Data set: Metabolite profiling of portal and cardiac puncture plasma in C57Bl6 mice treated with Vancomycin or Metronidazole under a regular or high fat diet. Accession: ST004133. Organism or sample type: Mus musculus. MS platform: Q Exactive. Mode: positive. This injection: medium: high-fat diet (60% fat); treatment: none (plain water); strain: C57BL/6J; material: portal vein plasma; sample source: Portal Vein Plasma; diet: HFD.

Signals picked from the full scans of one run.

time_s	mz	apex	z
463	252.044	8.2e5	1
463	586.324	3.6e5	1
463	726.212	3.2e5	-
463	649.284	2.4e5	-
464	86.096	1.2e6	-
464	714.269	4.7e5	1
464	184.072	3.7e5	-
464	506.357	2.6e5	-
464	798.229	2.4e5	-
464	702.212	2.0e5	-
464	630.309	1.1e6	1
464	666.252	7.6e5	1
464	618.252	6.8e5	1
464	279.936	5.4e5	-
464	548.370	4.9e5	-
464	363.897	4.5e5	-
464	131.090	3.2e5	-
464	750.210	2.2e5	-
464	431.884	1.5e5	-
464	102.054	1.0e6	-
464	584.307	5.4e5	1
464	130.122	2.3e5	-
464	247.127	1.9e5	-
464	734.238	1.4e5	-
465	347.923	3.6e5	-
465	277.103	1.8e5	-
465	728.227	1.6e5	-
465	719.334	1.5e5	-
465	223.971	8.2e5	-
465	261.926	4.5e5	-
465	207.205	2.4e5	-
465	556.276	1.9e5	-
465	644.268	6.2e5	1
465	263.963	2.7e5	-
465	331.949	1.5e5	-
465	102.054	1.2e6	1
465	650.277	3.7e5	-
465	245.952	2.5e5	-
466	180.002	1.3e6	-
466	130.049	1.0e6	-
466	566.317	1.3e6	1
466	104.070	4.7e5	-
466	207.997	4.0e5	-
466	164.028	3.2e5	-
466	548.308	1.3e6	1
466	628.293	5.3e5	1
466	84.044	2.0e5	-
466	130.586	1.5e5	-
467	282.117	2.6e5	-
467	242.924	2.2e5	-
467	612.319	1.9e5	-
467	504.342	1.4e5	-
467	532.334	2.9e5	-
468	150.112	5.5e5	-
468	626.277	4.8e5	-
468	181.960	4.1e5	-
468	130.086	3.8e5	-
468	532.277	2.4e5	-
468	502.325	1.5e5	-
468	376.205	1.4e5	-
468	180.903	1.4e5	-
468	610.304	2.6e5	1
469	128.106	2.2e5	-
469	130.082	1.8e5	-
469	246.168	1.0e6	1
469	165.987	8.2e5	-
469	561.292	2.6e5	-
469	508.337	5.3e5	-
469	88.039	4.5e5	-
469	777.981	2.2e5	-
469	130.082	2.1e5	-
469	599.435	2.1e5	-
469	318.189	1.7e5	-
470	478.327	5.8e5	1
470	510.389	4.9e5	1
470	150.013	4.9e5	-
470	523.344	3.9e5	-
470	465.784	2.7e5	-
470	778.482	2.1e5	-
470	509.341	1.9e5	-
470	124.333	1.6e5	-
470	645.341	1.6e5	-
471	124.082	7.8e5	-
471	602.279	5.4e5	-
471	502.327	2.3e5	-
471	124.999	2.1e5	-
471	540.302	1.9e5	-
471	423.272	1.6e5	-
471	465.283	4.9e5	-
472	586.305	7.3e5	1
472	556.275	1.9e5	-
472	116.106	1.6e5	-
472	540.362	6.3e5	1
472	765.980	3.3e5	2
472	509.376	3.3e5	-
472	603.281	1.9e5	-
472	245.148	2.2e5	-
472	207.205	1.5e5	-
473	120.101	1.7e6	1
473	508.373	9.2e5	-
473	90.054	8.3e5	-
473	90.976	5.0e5	-
473	353.054	1.6e5	-
474	482.321	1.5e6	1
475	533.280	2.9e5	-
475	142.947	1.8e5	-
476	532.277	1.1e6	-
476	520.277	4.3e5	1
476	697.332	2.3e5	-
476	421.256	1.5e5	2
476	516.303	1.3e6	1
476	629.346	8.9e5	1
476	504.303	5.6e5	1
476	627.330	2.9e5	1
476	645.319	1.9e5	1
476	202.117	1.7e6	1
476	372.049	5.2e5	1
476	329.007	4.4e5	1
476	522.353	3.0e5	-
476	646.119	2.7e5	1
476	562.323	2.5e5	1
476	535.092	2.4e5	1
476	492.306	2.2e5	1
476	653.346	2.1e5	1
476	615.330	1.5e5	1
476	165.966	6.0e5	1
476	578.133	2.6e5	1
476	689.160	1.9e5	1
476	131.081	1.8e5	-
477	467.104	3.9e5	1
477	356.075	2.0e6	1
477	504.339	1.8e6	1
477	149.992	1.7e6	1
477	91.058	1.4e6	1
477	245.047	9.9e5	1
477	313.033	8.6e5	1
477	120.101	7.2e5	-
477	520.313	6.4e5	1
477	615.366	5.4e5	1
477	348.067	3.1e5	1
477	572.326	2.0e5	1
477	424.062	1.6e5	-
477	514.287	1.5e5	1
477	261.020	3.3e5	-
477	104.106	7.3e5	-
477	546.350	3.9e5	1
477	758.561	2.6e5	-
478	91.058	1.2e6	-
478	468.305	2.0e6	1
478	601.316	2.6e5	1
478	490.287	1.2e6	1
478	534.313	4.3e5	1
479	512.332	6.2e5	1
479	506.261	5.6e5	1
479	156.016	4.0e5	1
479	550.287	2.1e5	-
479	118.060	5.5e5	-
479	131.117	3.6e5	-
479	474.288	2.8e5	2
479	355.279	7.2e5	1
479	140.042	1.8e5	-
480	445.285	1.7e5	-
480	143.153	4.5e5	1
480	487.295	3.7e5	2
480	304.173	4.3e5	-
481	106.086	3.7e5	-
481	173.077	3.4e5	1
481	139.122	3.3e5	-
481	214.084	1.7e5	-
481	171.185	7.1e5	-
481	103.130	2.1e5	-
481	114.091	8.8e5	1
481	173.200	3.6e5	1
481	217.103	2.0e5	-
482	133.068	2.5e5	-
482	553.310	1.7e5	-
482	254.134	1.6e5	-
482	176.028	1.5e5	-
482	143.117	4.9e5	-
482	429.243	1.8e5	1
482	134.044	4.3e5	1
482	334.257	3.8e5	1
482	120.002	3.6e5	-
482	126.091	3.6e5	1
482	563.798	1.8e5	1
483	76.039	1.8e6	-
483	552.808	2.6e5	1
483	541.817	2.6e5	1
483	535.296	2.1e5	-
483	562.322	1.9e5	-
483	170.020	1.5e5	-
483	208.971	1.4e5	-
484	177.024	1.1e6	1
484	192.998	5.9e5	1
484	154.047	5.8e5	-
484	518.319	1.4e6	1
484	542.319	5.4e5	1
484	546.350	3.7e5	1
484	204.675	1.6e5	2
484	120.002	6.6e5	-
484	87.055	5.1e5	-
484	562.344	2.3e5	1
484	544.336	2.1e5	1
484	211.042	1.8e5	-
484	780.544	1.7e5	1
484	540.363	3.2e5	-
484	443.269	1.5e5	-
485	116.033	2.8e5	-
485	213.037	2.2e5	-
485	354.136	1.5e5	1
485	421.038	7.5e5	1
485	259.090	3.7e5	1
485	478.060	2.6e5	1
485	138.015	1.6e5	-
485	197.063	1.6e5	-
485	148.096	1.5e5	-
485	171.148	1.0e6	1
485	120.002	6.7e5	-
485	152.067	6.4e5	-
485	84.080	2.6e5	-
485	427.299	2.4e5	2
486	90.054	1.4e6	1
486	271.031	1.8e5	-
486	175.081	1.3e6	1
486	233.075	5.0e5	-
486	786.593	1.7e5	-
486	367.988	1.7e6	1
486	389.970	3.0e5	-
486	383.962	2.9e5	-
487	214.084	2.0e5	-
487	76.075	2.4e6	-
487	391.064	1.4e5	1
487	171.148	1.0e6	-
487	302.017	7.0e5	1
487	162.111	3.2e5	-
487	344.011	1.0e6	-
487	496.301	4.5e5	1
487	348.010	3.0e5	-
487	323.999	1.6e5	-
488	345.136	6.1e5	1
488	182.984	5.0e5	1
488	196.153	1.6e5	-
488	496.802	2.3e5	1
488	240.179	1.8e5	-
489	84.044	5.3e5	-
489	141.958	2.2e5	-
490	509.309	2.2e5	-
490	239.147	2.0e5	-
491	127.049	6.8e5	-
491	203.113	3.2e5	-
491	244.585	5.6e5	-
491	132.053	3.0e5	-
491	514.057	2.6e5	-
491	638.142	2.5e5	-
491	492.075	9.0e5	1
491	115.122	1.4e5	-
491	101.070	1.3e6	-
491	315.125	1.2e6	-
491	488.164	1.0e6	1
491	171.075	6.0e5	-
491	337.107	4.1e5	-
491	118.064	2.7e5	-
491	100.075	2.4e5	-
491	272.206	2.3e5	-
491	116.065	2.2e5	-
491	128.070	1.9e5	-
492	191.039	2.1e6	1
492	70.065	1.6e6	-
492	168.005	4.7e5	-
492	161.091	3.0e5	-
492	222.987	1.7e5	-
492	245.087	1.6e5	-
492	84.044	2.2e6	1
492	167.021	1.3e6	1
492	170.055	5.0e5	-
492	219.096	4.7e5	-
492	359.088	3.8e5	-
492	526.120	1.9e5	-
492	510.146	1.7e5	-
492	186.028	1.6e5	-
492	193.057	1.5e5	-
492	116.065	3.4e5	-
492	248.168	2.1e5	-
492	242.020	1.7e5	-
492	316.128	1.7e5	-
492	183.073	1.5e5	-
492	129.065	1.4e5	-
492	290.157	2.0e6	1
492	207.013	8.4e5	1
492	132.101	6.9e5	-
493	461.069	1.7e5	-
493	203.138	7.6e5	-
493	527.139	1.7e5	-
493	578.374	1.5e5	-
494	124.086	2.0e5	-
494	126.054	2.1e5	-
494	247.165	1.1e6	-
494	240.100	4.8e5	-
494	114.066	2.1e5	-
494	160.033	5.1e5	1
494	231.132	2.2e5	-
495	138.052	8.6e5	-
495	360.135	4.4e5	1
495	124.086	1.5e5	-
495	512.331	1.0e6	1
495	534.313	8.7e5	1
495	550.287	2.3e5	1
495	276.178	1.8e5	-
495	217.128	3.7e5	1
496	220.018	5.2e5	1
496	518.815	3.4e5	1
496	413.320	1.6e5	-
496	146.979	1.8e5	-
496	240.179	1.8e5	-
496	207.164	1.6e5	2
498	117.101	3.0e5	-
499	531.321	1.5e5	-
499	243.181	7.5e5	1
499	148.113	1.9e5	-
500	207.205	2.8e5	-
501	199.156	3.3e5	2
502	365.114	9.1e5	1
503	541.329	2.4e5	-
503	357.294	3.7e5	1
503	540.327	1.1e6	2
503	276.142	3.1e5	1
504	385.289	3.8e5	1
505	750.416	1.6e5	1
505	375.713	1.0e6	2
505	184.071	1.4e5	-
505	133.073	2.2e6	-
505	163.122	5.5e5	-
505	152.021	2.1e5	-
506	102.127	2.5e6	-
506	525.282	2.8e5	-
506	155.055	1.8e5	-
506	307.108	2.4e5	-
507	90.054	1.7e6	1
507	678.330	5.2e5	1
507	111.020	2.8e5	-
507	301.099	2.3e5	-
507	432.168	1.9e5	-
507	275.026	1.5e5	-
507	547.264	8.4e5	1
507	143.958	6.0e5	-
507	176.040	4.1e5	-
507	205.081	3.8e5	-
507	145.954	3.8e5	-
507	188.977	2.6e5	-
507	264.141	2.5e5	-
507	518.314	2.0e5	2
507	114.066	4.4e5	-
507	234.000	2.9e5	-
507	141.982	2.4e5	-
507	438.176	2.3e5	-
508	163.964	2.1e5	-
508	235.996	1.4e5	-
508	163.132	7.0e5	-
508	161.969	3.3e5	-
508	140.995	7.5e5	1
508	131.533	2.7e5	-
509	226.011	6.9e5	-
509	139.987	5.4e5	-
509	123.080	2.6e5	-
509	190.118	2.9e5	-
509	583.400	1.6e5	1
510	562.339	1.2e6	-
510	257.201	8.2e5	2
510	189.122	7.5e5	1
510	245.074	3.1e5	-
510	132.530	1.5e5	-
510	329.152	2.9e5	-
510	228.006	2.7e5	-
510	113.070	1.9e5	-
510	177.099	1.7e5	-
511	220.065	2.6e5	-
511	292.203	7.7e5	2
511	214.058	5.3e5	1
511	563.342	2.9e5	-
511	217.103	1.8e5	-
512	562.841	6.5e5	-
512	146.080	5.9e5	-
512	153.069	5.4e5	-
512	387.305	1.9e5	1
513	118.085	5.8e5	-
514	118.085	8.6e5	1
514	100.111	1.9e5	-
515	343.085	8.4e5	1
515	288.103	2.9e5	1
515	144.555	2.0e5	-
515	327.111	8.0e5	1
515	154.066	2.4e5	2
515	181.987	1.9e5	-
516	75.100	5.0e5	-
516	198.086	2.6e5	-
516	540.327	2.1e5	-
518	221.168	1.4e6	2
518	216.062	8.0e5	1
518	355.008	4.0e5	-
518	357.005	2.4e5	1
